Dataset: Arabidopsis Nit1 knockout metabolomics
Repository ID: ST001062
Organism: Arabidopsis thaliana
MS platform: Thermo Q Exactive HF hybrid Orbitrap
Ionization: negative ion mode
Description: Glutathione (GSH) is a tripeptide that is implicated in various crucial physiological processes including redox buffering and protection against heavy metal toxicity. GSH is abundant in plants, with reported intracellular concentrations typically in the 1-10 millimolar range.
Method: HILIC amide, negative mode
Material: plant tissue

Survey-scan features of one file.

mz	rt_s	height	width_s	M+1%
182.031	399	7.7e5	4	-
115.002	399	6.4e5	5	-
354.156	399	6.1e5	3	-
255.035	399	5.6e5	2	-
441.117	399	5.5e5	2	-
188.092	399	5.4e5	8	-
132.044	399	5.3e5	2	-
164.839	399	5.2e5	6	-
181.017	399	4.7e5	6	-
185.031	399	4.1e5	5	-
133.013	399	3.8e5	8	-
165.040	399	3.5e5	3	-
551.178	399	3.5e5	2	-
236.929	399	3.2e5	5	-
341.125	399	2.9e5	4	-
179.038	399	2.9e5	10	-
154.849	399	2.9e5	5	-
208.985	399	4.3e6	6	-
191.019	399	4.0e6	5	7
111.008	399	2.7e6	4	7
164.835	399	2.6e6	7	3
71.013	399	2.2e6	3	-
72.992	399	2.0e6	3	-
210.983	399	1.4e6	6	-
85.028	399	1.2e6	3	-
183.029	399	1.0e6	2	-
210.931	399	9.4e5	2	-
120.011	399	9.3e5	2	-
108.901	399	9.3e5	3	-
204.030	399	9.3e5	2	-
109.028	399	8.9e5	2	-
176.074	399	8.0e5	2	-
369.096	399	7.2e5	2	-
277.068	399	5.9e5	2	-
265.066	399	5.9e5	2	-
233.030	399	5.8e5	4	-
158.846	399	5.6e5	7	-
110.898	399	5.3e5	4	-
83.013	399	5.2e5	4	-
335.135	399	4.7e5	2	-
338.089	399	4.5e5	3	-
313.045	399	4.5e5	2	-
170.832	399	4.2e5	3	-
355.104	399	4.2e5	3	-
245.007	399	3.9e5	3	-
200.056	399	3.7e5	6	-
405.078	399	3.5e5	2	-
132.945	399	3.2e5	2	-
96.921	399	3.0e5	4	-
194.905	399	2.9e5	2	-
156.846	399	2.9e5	5	-
73.028	399	2.8e5	4	-
120.995	399	2.8e5	4	-
381.060	400	4.7e6	2	16
221.030	400	4.0e6	2	7
347.099	400	3.3e6	3	15
345.083	400	2.4e6	2	19
254.015	400	2.1e6	5	-
317.101	400	1.8e6	2	11
149.045	400	1.7e6	2	-
91.002	400	1.7e6	6	-
94.924	400	1.5e6	4	-
214.996	400	1.5e6	4	6
289.130	400	1.2e6	2	-
259.082	400	1.1e6	2	-
775.188	400	9.1e5	2	-
172.007	400	5.7e5	2	-
252.008	400	5.6e5	2	-
548.178	400	4.2e5	4	18
341.088	400	4.1e5	2	-
366.096	400	3.9e5	2	-
447.151	400	3.6e5	2	-
317.124	400	3.6e5	3	-
231.064	400	3.6e5	2	-
319.031	400	3.4e5	5	-
277.123	400	3.1e5	2	-
189.076	400	2.9e5	6	-
321.038	400	4.3e6	3	13
408.079	400	7.5e5	3	19
133.050	401	1.4e6	4	-
507.100	401	4.9e5	2	-
540.140	401	4.2e5	2	-
227.140	401	4.1e6	2	10
348.058	401	2.7e6	3	14
72.992	401	2.4e6	3	-
480.119	401	2.3e6	2	19
631.153	401	1.7e6	2	28
201.802	401	1.4e6	4	-
71.265	401	1.1e6	3	-
101.023	401	1.0e6	6	-
108.021	401	9.5e5	3	-
153.868	401	9.2e5	4	-
205.839	401	8.6e5	4	-
535.146	401	8.0e5	4	28
207.836	401	7.7e5	4	-
445.904	401	7.7e5	2	11
143.034	401	7.5e5	2	-
203.056	401	7.3e5	2	-
241.047	401	6.4e5	4	-
231.932	401	6.3e5	4	-
193.815	401	6.2e5	4	-
155.865	401	6.0e5	5	-
459.079	401	5.9e5	3	-
71.266	401	5.5e5	3	-
263.077	401	5.5e5	2	-
152.011	401	5.4e5	3	-
134.864	401	4.9e5	4	-
625.142	401	4.3e5	2	-
499.219	401	4.1e5	2	-
113.023	401	3.9e5	4	-
125.023	401	3.2e5	4	-
523.148	401	2.9e5	2	-
309.083	401	2.8e5	2	-
152.001	402	8.5e5	2	-
208.065	402	3.8e5	2	-
444.115	402	3.3e5	2	-
154.998	402	3.2e5	7	-
453.213	402	2.9e5	2	-
124.990	402	3.4e5	1	-
181.837	402	2.8e5	2	-
108.901	402	9.2e5	2	-
337.105	402	8.0e5	2	-
358.994	402	4.4e5	2	-
386.014	402	3.2e5	2	-
110.898	403	7.2e5	2	-
135.920	403	4.9e5	2	-
321.092	403	3.9e5	2	-
112.039	403	3.8e5	7	-
350.073	403	3.5e5	3	-
197.066	403	4.5e6	3	7
118.930	403	6.5e5	13	-
147.065	403	2.8e5	2	-
91.002	404	1.8e6	8	3
463.049	404	1.1e6	3	18
219.014	404	6.5e5	3	9
286.854	404	2.9e5	2	-
61.987	404	3.7e6	6	-
377.045	404	4.6e5	2	-
144.045	404	3.0e5	3	-
124.990	405	2.7e6	4	2
203.082	405	1.8e6	2	13
253.002	405	4.7e5	2	-
327.130	405	3.6e5	3	15
287.044	405	1.1e6	3	13
248.033	406	3.8e6	2	11
233.078	406	8.2e5	3	9
143.045	406	4.6e5	3	-
415.956	406	3.7e5	2	-
331.995	406	3.4e5	2	-
378.204	407	4.0e5	2	24
739.211	407	4.0e5	2	33
499.219	408	3.4e5	2	31
453.214	408	3.1e5	2	24
61.987	409	1.7e6	4	-
343.107	409	5.4e5	3	13
339.109	410	6.7e5	4	25
377.065	410	4.0e5	4	22
128.952	411	1.1e6	4	-
128.951	411	4.3e5	4	-
403.125	411	3.6e5	3	-
128.967	411	3.5e5	5	-
128.932	413	1.4e6	4	-
129.361	413	2.8e5	4	-
128.556	413	2.8e5	3	-
128.953	413	1.3e6	5	-
128.984	413	1.1e6	2	-
130.086	413	1.1e6	2	7
478.089	414	1.3e6	2	16
562.050	414	5.7e5	2	-
214.048	414	4.1e5	3	-
129.962	414	4.5e6	7	-
632.729	415	2.5e6	6	9
716.691	415	1.3e6	4	13
800.653	415	7.0e5	6	27
384.840	415	5.6e5	6	-
552.764	415	4.7e5	6	-
636.726	415	2.8e5	8	-
300.878	415	5.3e5	7	-
468.801	415	4.0e5	7	-
74.220	415	3.5e5	8	-
385.114	418	5.1e5	2	-
352.104	418	8.7e5	3	17
449.142	419	2.8e5	3	17
181.071	422	4.9e5	4	7
89.023	422	3.9e5	5	-
145.949	422	3.8e5	4	-
351.157	422	3.4e5	5	19
327.130	422	4.0e5	4	15
389.113	423	2.9e5	3	15
341.124	423	5.0e5	2	20
130.086	424	3.4e6	2	7
266.088	424	3.0e6	7	10
61.987	424	2.6e6	5	-
119.034	424	2.3e6	7	4
220.082	424	1.7e6	6	8
351.178	424	1.1e6	3	14
219.014	424	1.1e6	11	9
214.048	424	9.8e5	2	7
101.023	424	9.0e5	3	-
71.013	425	3.4e5	3	-
351.069	426	7.6e5	3	13
130.957	426	3.3e5	4	-
61.987	426	2.4e6	2	-
142.998	427	2.8e6	7	6
129.018	427	7.4e5	5	-
145.949	427	5.5e5	13	-
196.028	427	2.4e6	5	5
330.120	427	2.0e6	4	15
352.104	427	1.5e6	3	15
100.932	427	4.2e5	4	-
158.969	427	3.1e5	2	-
379.136	427	3.0e5	8	13
75.007	428	3.8e6	2	-
61.987	428	3.3e6	5	-
189.040	428	2.8e6	3	7
89.023	428	1.3e6	6	-
296.099	429	1.5e6	6	12
112.986	429	6.9e5	3	-
341.109	429	3.0e5	5	14
158.969	429	4.6e5	5	-
175.960	429	3.8e5	5	-
61.987	430	2.8e6	1	-
75.007	430	4.4e6	1	3
249.025	431	5.6e5	7	9
340.126	431	4.9e5	2	13
224.023	431	4.3e5	2	-
61.987	431	4.6e6	2	-
216.051	431	1.1e6	2	10
269.088	431	9.1e5	2	9
71.013	431	9.0e5	4	-
329.088	431	4.5e5	3	14
466.169	431	3.3e5	2	21
210.044	432	6.5e5	3	6
100.932	432	4.1e5	3	-
464.073	434	1.9e6	2	18
87.008	434	4.8e5	6	-
112.039	434	3.9e5	5	8
116.034	434	3.9e5	2	7
267.036	434	3.5e5	8	-
548.035	434	3.3e5	2	-
131.034	434	5.3e5	2	-
71.013	435	3.0e6	3	-
112.984	436	1.7e6	6	-
162.939	436	4.3e5	14	-
215.103	436	3.7e5	3	-
91.002	436	1.7e6	29	3
78.985	436	5.3e5	1	-
71.013	437	3.6e6	2	-
87.008	437	8.0e5	3	-
78.985	437	1.0e6	2	-
155.009	437	9.8e5	3	6
209.009	437	9.2e5	2	12
111.019	437	6.9e5	2	-
327.130	438	9.5e5	4	15
85.028	438	8.5e5	6	-
239.020	438	6.1e5	2	-
148.043	438	2.3e6	3	-
340.125	439	2.0e6	3	15
98.024	439	3.1e5	6	-
338.110	439	2.1e6	17	-
174.076	439	1.3e6	11	8
223.065	439	1.1e6	9	-
129.018	439	1.0e6	3	-
428.196	439	6.1e5	2	20
201.088	439	5.5e5	3	7
159.048	439	5.1e5	17	12
248.133	439	3.5e5	2	-
91.002	440	1.7e6	12	-
403.125	441	1.6e6	3	19
219.077	441	5.2e5	3	-
384.097	441	4.1e5	3	23
256.059	441	3.2e5	16	-
399.141	441	3.1e5	3	-
471.151	441	8.4e5	5	25
176.002	441	7.5e5	5	-
112.039	441	5.3e5	13	-
401.109	441	2.8e5	3	-
469.076	442	5.5e5	3	10
453.102	442	2.8e5	3	-
194.049	442	1.7e6	11	-
344.099	442	5.2e5	4	19
356.066	442	3.6e5	5	9
144.922	442	3.3e5	19	-
252.051	442	3.1e5	3	-
128.034	442	3.1e6	29	-
87.008	442	1.8e6	7	3
339.112	442	1.0e6	4	13
374.112	442	5.4e5	8	-
231.099	442	3.8e5	2	-
226.035	442	2.8e5	4	-
85.028	443	1.5e6	5	-
179.046	443	4.0e5	7	-
169.040	443	3.8e5	2	-
214.072	443	3.1e5	3	-
315.072	443	2.1e6	4	17
495.136	443	4.3e5	3	-
322.115	444	1.2e6	3	13
142.050	444	1.2e6	3	-
99.008	445	1.0e6	5	-
100.932	445	1.0e6	19	-
233.030	445	9.2e5	3	13
367.105	445	8.4e5	11	-
323.080	445	6.9e5	2	-
218.033	445	6.4e5	10	21
223.025	445	5.8e5	4	9
553.142	445	3.3e5	3	-
112.985	445	3.0e6	4	-
154.998	445	1.4e6	11	-
370.064	445	9.6e5	6	-
403.125	445	8.8e5	3	-
244.119	445	8.1e5	7	-
213.088	445	3.6e5	3	-
388.125	445	3.2e5	2	-
203.056	446	1.8e6	3	-
129.018	447	1.6e6	7	-
299.099	447	1.1e6	9	-
202.072	447	1.1e6	7	-
95.013	447	9.8e5	11	-
125.023	447	8.0e5	7	6
383.066	447	7.0e5	9	-
111.008	447	5.9e5	18	-
353.073	447	4.8e5	8	-
147.065	447	4.1e5	18	-
177.040	447	4.0e5	3	-
337.151	447	3.7e5	4	-
356.121	447	3.6e5	3	-
237.044	447	3.4e5	4	-
367.161	447	2.9e5	2	-
401.076	447	2.9e5	5	-
131.034	447	4.0e6	8	5
373.118	447	3.6e6	5	10
149.045	447	3.1e6	11	-
142.998	447	2.8e6	14	-
340.125	447	2.8e6	3	11
173.008	447	2.7e6	14	6
128.958	447	2.5e6	4	-
87.008	447	2.3e6	5	-
216.036	447	2.1e6	11	-
85.028	447	2.0e6	5	-
99.008	447	1.3e6	4	3
163.024	447	1.2e6	13	5
283.078	447	1.0e6	16	-
146.965	447	9.5e5	8	-
162.048	447	8.2e5	10	-
368.120	447	5.2e5	11	11
165.040	447	4.6e5	11	-
60.513	447	4.4e5	10	-
163.060	447	4.1e5	7	-
83.013	447	4.0e5	14	-
73.028	447	3.9e5	10	-
63.991	447	3.7e5	9	-
97.028	447	3.6e5	9	-
314.118	447	3.0e5	14	-
264.073	447	3.0e5	11	-
392.124	448	2.8e5	3	-
160.007	448	6.9e5	2	-
129.975	448	6.3e5	9	-
340.071	448	5.0e5	3	-
313.114	449	2.3e6	15	-
131.034	449	2.4e6	3	-
358.099	449	7.5e5	4	-
341.109	449	6.7e5	3	-
128.958	450	1.5e6	3	-
91.003	450	1.7e6	3	-
330.104	450	4.6e5	4	-
534.019	451	5.1e5	3	-
144.077	451	4.3e5	2	-
226.996	452	2.5e6	2	6
191.019	452	2.1e6	3	6
223.025	452	1.9e6	2	-
299.077	452	1.3e6	3	10
501.162	452	1.1e6	2	-
207.029	452	1.0e6	2	-
159.065	452	9.6e5	2	-
303.036	452	8.3e5	2	15
103.002	452	5.9e5	2	-
518.045	452	5.7e5	3	14
362.073	452	5.3e5	2	-
352.140	452	5.2e5	2	24
231.932	452	5.1e5	2	-
209.009	452	4.7e5	1	-
387.094	452	4.5e5	2	-
241.047	452	4.4e5	2	-
513.209	452	4.1e5	3	23
197.009	452	3.9e5	2	-
116.927	452	3.4e5	3	-
317.124	452	3.2e5	2	-
137.023	452	2.8e5	2	-
249.062	452	2.8e5	3	-
88.987	452	8.7e5	1	-
313.093	452	6.0e5	2	-
61.978	452	3.0e5	5	-
272.063	452	2.0e6	2	9
236.005	452	1.2e6	4	-
175.060	452	6.5e5	3	-
245.043	452	4.9e5	2	-
350.073	452	2.9e5	3	-
133.050	453	3.2e6	2	5
71.013	453	2.2e6	3	-
134.017	453	9.9e5	2	-
